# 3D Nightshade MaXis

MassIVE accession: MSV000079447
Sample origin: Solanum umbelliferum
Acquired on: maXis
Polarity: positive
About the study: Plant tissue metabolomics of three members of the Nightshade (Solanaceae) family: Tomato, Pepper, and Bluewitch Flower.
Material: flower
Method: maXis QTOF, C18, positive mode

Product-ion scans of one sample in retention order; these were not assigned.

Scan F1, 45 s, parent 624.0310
622.028 <100>; 558.014 <6>; 540.005 <14>; 477.988 <8>; 455.983 <5>; 413.975 <6>; 393.969 <5>

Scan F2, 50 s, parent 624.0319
622.028 <100>; 558.013 <7>; 540.006 <17>; 477.989 <9>; 393.968 <6>

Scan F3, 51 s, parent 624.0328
622.029 <100>; 540.005 <13>; 477.988 <6>

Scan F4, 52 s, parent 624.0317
622.029 <100>; 558.018 <5>; 540.005 <15>; 477.988 <7>; 475.989 <6>

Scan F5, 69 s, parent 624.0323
622.029 <100>; 558.016 <6>; 540.004 <14>; 477.988 <4>; 475.995 <5>

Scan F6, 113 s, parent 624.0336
622.030 <100>; 558.015 <5>; 540.006 <16>; 477.989 <6>; 393.971 <5>

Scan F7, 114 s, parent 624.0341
622.029 <100>; 558.017 <6>; 540.006 <16>; 477.990 <6>; 393.968 <6>

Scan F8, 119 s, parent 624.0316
622.028 <100>; 558.012 <6>; 540.003 <16>; 477.991 <5>; 475.993 <5>; 413.975 <5>

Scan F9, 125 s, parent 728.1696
585.109 <7>; 567.095 <4>; 429.069 <9>; 411.060 <5>; 378.085 <9>; 377.084 <100>; 374.079 <6>; 359.070 <4>; 215.053 <5>; 164.042 <11>; 163.039 <78>; 145.027 <6>

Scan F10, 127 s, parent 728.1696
585.107 <7>; 567.094 <5>; 429.067 <5>; 411.057 <11>; 393.047 <7>; 378.088 <12>; 377.083 <100>; 374.077 <7>; 359.069 <4>; 197.042 <5>; 164.041 <10>; 163.038 <91>; 145.029 <5>

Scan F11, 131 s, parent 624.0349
622.028 <100>; 558.016 <6>; 540.005 <12>; 477.991 <5>

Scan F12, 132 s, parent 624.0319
622.028 <100>; 558.015 <6>; 540.005 <14>; 477.989 <5>; 475.992 <4>; 393.968 <4>

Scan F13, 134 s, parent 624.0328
624.029 <5>; 622.029 <100>; 558.017 <8>; 540.006 <14>; 477.988 <6>; 475.995 <4>; 455.985 <5>; 415.972 <5>; 393.969 <6>

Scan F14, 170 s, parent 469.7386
469.738 <27>; 467.133 <6>; 462.743 <10>; 462.240 <18>; 461.739 <33>; 461.235 <40>; 460.734 <67>; 432.345 <7>; 430.329 <13>; 412.319 <23>; 391.686 <22>; 391.183 <54>; 390.677 <49>; 390.177 <100>; 322.209 <9>; 292.201 <6>; 271.205 <9>; 255.207 <7>; 254.193 <7>; 253.193 <29>; 234.116 <10>; 177.053 <11>; 175.112 <6>; 163.059 <6>; 161.132 <10>; 159.116 <6>; 157.101 <22>; 149.095 <7>; 147.116 <8>; 147.041 <10>; 146.053 <8>; 145.099 <6>; 145.049 <15>; 133.100 <6>; 127.036 <9>; 112.075 <7>

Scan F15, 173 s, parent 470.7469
470.747 <10>; 462.744 <8>; 462.242 <26>; 461.742 <44>; 432.347 <7>; 414.336 <7>; 392.186 <12>; 391.686 <37>; 391.184 <100>; 322.212 <5>; 255.209 <6>; 234.111 <5>; 177.054 <5>; 161.132 <9>

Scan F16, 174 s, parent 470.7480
470.745 <9>; 468.247 <5>; 462.742 <8>; 462.242 <24>; 461.742 <46>; 432.347 <6>; 415.335 <4>; 414.336 <11>; 392.188 <8>; 391.685 <41>; 391.184 <100>; 322.212 <7>; 292.201 <4>; 273.221 <4>; 255.210 <7>; 234.113 <7>; 177.055 <8>; 161.132 <12>; 147.114 <4>; 147.043 <5>; 145.048 <5>; 127.038 <5>

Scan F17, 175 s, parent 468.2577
462.742 <9>; 462.245 <26>; 461.742 <36>; 451.221 <7>; 433.351 <7>; 432.347 <9>; 415.337 <7>; 414.339 <10>; 405.195 <6>; 392.186 <6>; 391.687 <30>; 391.184 <100>; 323.215 <5>; 322.210 <8>; 305.183 <7>; 292.200 <12>; 273.220 <14>; 255.208 <12>; 234.112 <14>; 204.099 <4>; 177.054 <17>; 163.058 <4>; 161.131 <13>; 147.115 <4>; 147.043 <13>; 145.049 <10>; 131.080 <5>; 127.037 <8>

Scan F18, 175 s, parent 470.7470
470.748 <15>; 468.247 <11>; 462.741 <10>; 462.240 <33>; 461.742 <57>; 450.240 <6>; 433.350 <6>; 433.210 <5>; 432.343 <11>; 415.342 <6>; 414.336 <18>; 404.192 <5>; 392.190 <11>; 391.685 <40>; 391.184 <100>; 322.210 <16>; 292.202 <9>; 289.090 <5>; 273.220 <10>; 248.127 <8>; 235.113 <5>; 234.111 <17>; 204.099 <6>; 177.053 <23>; 163.059 <5>; 161.132 <16>; 149.094 <5>; 147.046 <16>; 145.049 <14>; 145.027 <7>; 127.037 <9>; 97.029 <5>

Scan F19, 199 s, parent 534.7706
534.769 <100>; 526.758 <6>; 526.268 <15>; 525.766 <6>; 509.148 <4>; 463.203 <7>; 462.237 <4>; 415.338 <12>; 414.336 <45>; 396.325 <4>; 253.192 <10>; 157.098 <5>; 147.114 <5>; 147.064 <4>; 145.047 <5>; 129.054 <4>; 127.037 <4>

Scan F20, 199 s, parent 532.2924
527.253 <8>; 526.268 <20>; 525.764 <42>; 463.706 <11>; 463.202 <22>; 461.738 <15>; 453.731 <5>; 452.744 <5>; 416.337 <9>; 415.337 <35>; 414.336 <100>; 396.325 <10>; 365.106 <8>; 253.194 <14>; 163.060 <6>; 157.100 <15>; 147.115 <7>; 147.064 <16>; 145.049 <12>; 129.054 <23>; 127.041 <10>; 126.126 <8>; 109.100 <6>; 107.082 <5>; 97.029 <8>

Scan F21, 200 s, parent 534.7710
534.770 <100>; 526.767 <4>; 526.264 <6>; 525.768 <16>; 509.145 <5>; 463.703 <3>; 463.205 <6>; 461.744 <4>; 416.349 <3>; 415.339 <8>; 414.336 <25>; 396.328 <3>; 365.106 <3>; 347.095 <2>; 271.203 <2>; 253.195 <4>; 159.114 <3>; 157.098 <4>; 147.113 <2>; 147.065 <3>; 145.049 <7>; 129.052 <4>; 109.101 <3>

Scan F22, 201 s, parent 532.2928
526.265 <35>; 525.767 <31>; 463.207 <20>; 415.341 <34>; 414.334 <100>; 347.089 <12>; 271.206 <23>; 253.196 <15>; 145.052 <17>; 129.053 <16>; 124.111 <18>; 97.025 <12>

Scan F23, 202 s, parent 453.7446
453.745 <100>; 446.233 <1>; 445.733 <1>; 445.237 <2>; 444.739 <4>; 416.342 <1>; 415.340 <8>; 414.336 <20>; 396.323 <2>; 383.182 <1>; 382.680 <2>; 382.178 <8>; 380.714 <1>; 254.196 <1>; 253.196 <5>; 173.129 <1>; 171.115 <1>; 161.131 <1>; 159.115 <2>; 157.100 <3>; 147.115 <1>; 147.065 <2>; 145.099 <2>; 143.083 <1>; 129.054 <5>; 127.038 <1>; 126.126 <1>; 121.100 <1>; 119.083 <1>; 114.090 <2>; 109.101 <1>; 109.027 <1>

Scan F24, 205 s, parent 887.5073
887.509 <11>; 885.505 <93>; 884.502 <100>; 867.492 <9>; 866.489 <13>; 414.336 <5>; 271.205 <7>; 254.198 <5>; 253.195 <23>; 157.100 <6>; 147.065 <5>; 129.054 <9>; 126.127 <5>

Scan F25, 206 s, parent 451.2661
446.243 <5>; 445.739 <6>; 445.234 <12>; 444.736 <7>; 417.355 <16>; 416.349 <44>; 415.339 <27>; 414.337 <100>; 396.323 <7>; 383.188 <6>; 382.680 <7>; 382.177 <16>; 380.716 <4>; 271.206 <5>; 253.193 <20>; 171.115 <4>; 157.099 <7>; 147.066 <11>; 145.048 <7>; 129.054 <17>

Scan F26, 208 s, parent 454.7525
454.752 <100>; 445.743 <9>; 445.231 <6>; 418.365 <9>; 417.353 <9>; 416.350 <44>; 415.342 <12>; 414.331 <18>; 396.323 <7>; 383.687 <6>; 383.185 <14>; 382.178 <8>; 293.120 <7>; 275.113 <5>; 273.221 <6>; 255.211 <9>; 253.195 <7>; 242.047 <6>; 239.091 <8>; 201.078 <6>; 199.165 <5>; 199.055 <6>; 172.071 <5>; 171.064 <8>; 163.060 <7>; 161.134 <10>; 157.047 <5>; 153.053 <6>; 151.039 <6>; 147.064 <28>; 145.048 <6>; 129.054 <28>; 127.038 <9>; 111.043 <7>; 97.031 <10>; 95.048 <5>

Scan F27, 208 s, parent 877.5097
870.506 <15>; 869.508 <45>; 868.504 <100>; 850.492 <4>; 414.333 <5>; 271.204 <4>; 255.210 <9>; 254.198 <4>; 253.194 <17>; 157.099 <8>; 147.065 <6>; 129.053 <12>; 114.092 <6>

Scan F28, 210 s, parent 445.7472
445.746 <100>; 438.240 <4>; 437.238 <5>; 417.355 <7>; 416.348 <17>; 415.338 <19>; 414.337 <39>; 397.318 <3>; 396.324 <4>; 374.681 <4>; 374.183 <9>; 371.693 <4>; 326.180 <4>; 325.680 <5>; 317.047 <4>; 316.677 <5>; 271.208 <6>; 255.210 <7>; 254.196 <11>; 253.194 <26>; 159.115 <10>; 157.101 <10>; 147.115 <4>; 147.064 <6>; 145.048 <4>; 133.098 <8>; 130.058 <3>; 129.054 <24>; 126.128 <4>; 121.099 <5>; 114.093 <5>; 111.042 <4>

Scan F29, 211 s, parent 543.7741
543.775 <100>; 535.768 <3>; 535.268 <18>; 534.770 <11>; 473.216 <3>; 472.714 <4>; 472.210 <15>; 463.750 <4>; 463.245 <7>; 462.752 <9>; 454.747 <4>; 454.244 <7>; 453.743 <9>; 417.356 <4>; 416.350 <15>; 414.341 <3>; 273.218 <3>; 271.202 <4>; 255.210 <8>; 253.193 <4>; 161.133 <7>; 145.050 <5>; 127.039 <8>

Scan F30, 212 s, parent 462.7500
462.749 <100>; 455.243 <1>; 454.744 <5>; 454.243 <6>; 453.743 <8>; 453.233 <2>; 418.349 <1>; 417.354 <7>; 416.350 <16>; 414.338 <1>; 398.334 <2>; 391.685 <9>; 391.184 <14>; 381.726 <2>; 347.095 <3>; 255.210 <3>; 163.058 <2>; 161.132 <3>; 145.048 <2>; 135.113 <1>; 133.102 <2>; 121.101 <2>; 109.099 <2>

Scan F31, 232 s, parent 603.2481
603.245 <100>; 530.228 <13>; 520.169 <9>; 502.209 <10>; 441.132 <14>; 439.243 <8>; 438.239 <19>; 423.118 <9>; 421.211 <14>; 420.218 <8>; 321.119 <12>; 218.116 <20>; 204.101 <37>; 147.043 <43>

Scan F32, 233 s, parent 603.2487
603.249 <100>; 531.230 <5>; 530.727 <8>; 530.225 <9>; 494.197 <5>; 477.176 <4>; 455.145 <4>; 441.134 <7>; 439.239 <10>; 438.237 <12>; 437.135 <3>; 422.215 <5>; 421.210 <17>; 405.107 <7>; 330.122 <4>; 321.119 <5>; 312.116 <7>; 293.204 <4>; 292.201 <8>; 275.174 <7>; 258.145 <4>; 233.127 <5>; 218.115 <8>; 205.104 <5>; 204.102 <46>; 148.047 <6>; 147.043 <39>

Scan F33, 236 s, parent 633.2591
633.259 <100>; 560.229 <12>; 545.732 <9>; 545.232 <13>; 506.196 <7>; 491.170 <12>; 468.247 <11>; 451.219 <14>; 450.236 <8>; 438.236 <14>; 421.213 <16>; 336.130 <13>; 327.122 <18>; 292.200 <12>; 235.113 <9>; 234.113 <18>; 218.118 <9>; 204.103 <21>; 177.054 <20>; 148.044 <9>; 147.044 <56>

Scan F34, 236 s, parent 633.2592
633.259 <100>; 622.210 <12>; 561.236 <13>; 560.241 <14>; 546.232 <16>; 545.736 <23>; 545.238 <20>; 468.246 <29>; 451.217 <14>; 421.213 <22>; 336.124 <17>; 327.120 <25>; 275.177 <13>; 234.111 <61>; 204.101 <29>; 177.054 <32>; 148.044 <13>; 147.043 <65>; 145.029 <19>

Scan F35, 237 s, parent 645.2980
637.203 <4>; 500.268 <5>; 499.262 <16>; 498.257 <59>; 481.245 <8>; 480.248 <22>; 470.257 <6>; 469.251 <22>; 468.248 <85>; 451.236 <13>; 450.237 <23>; 348.192 <5>; 323.212 <10>; 322.212 <28>; 306.190 <6>; 305.184 <16>; 293.204 <6>; 292.199 <13>; 275.173 <9>; 248.127 <10>; 235.114 <12>; 234.111 <67>; 204.101 <16>; 178.056 <15>; 177.054 <100>; 172.144 <4>; 155.119 <5>; 147.043 <35>; 145.028 <25>

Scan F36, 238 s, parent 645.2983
500.267 <4>; 499.261 <17>; 498.259 <42>; 481.248 <6>; 480.251 <15>; 469.250 <18>; 468.249 <70>; 451.234 <11>; 450.240 <25>; 323.215 <5>; 322.211 <27>; 306.188 <7>; 305.185 <20>; 293.207 <6>; 292.201 <14>; 275.177 <6>; 248.127 <12>; 235.116 <11>; 234.112 <50>; 204.101 <19>; 178.057 <10>; 177.054 <100>; 147.043 <20>; 145.028 <20>

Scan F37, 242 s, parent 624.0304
622.029 <100>; 558.015 <8>; 541.011 <6>; 540.008 <17>; 477.988 <7>; 475.990 <4>; 413.975 <4>; 393.972 <6>

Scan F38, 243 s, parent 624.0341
622.029 <100>; 558.016 <5>; 540.004 <17>; 477.989 <7>

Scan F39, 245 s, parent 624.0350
622.029 <100>; 558.017 <6>; 540.007 <10>; 477.988 <10>; 475.996 <5>

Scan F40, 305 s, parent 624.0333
622.029 <100>; 558.016 <6>; 540.003 <15>; 477.989 <5>; 475.990 <5>; 455.984 <5>
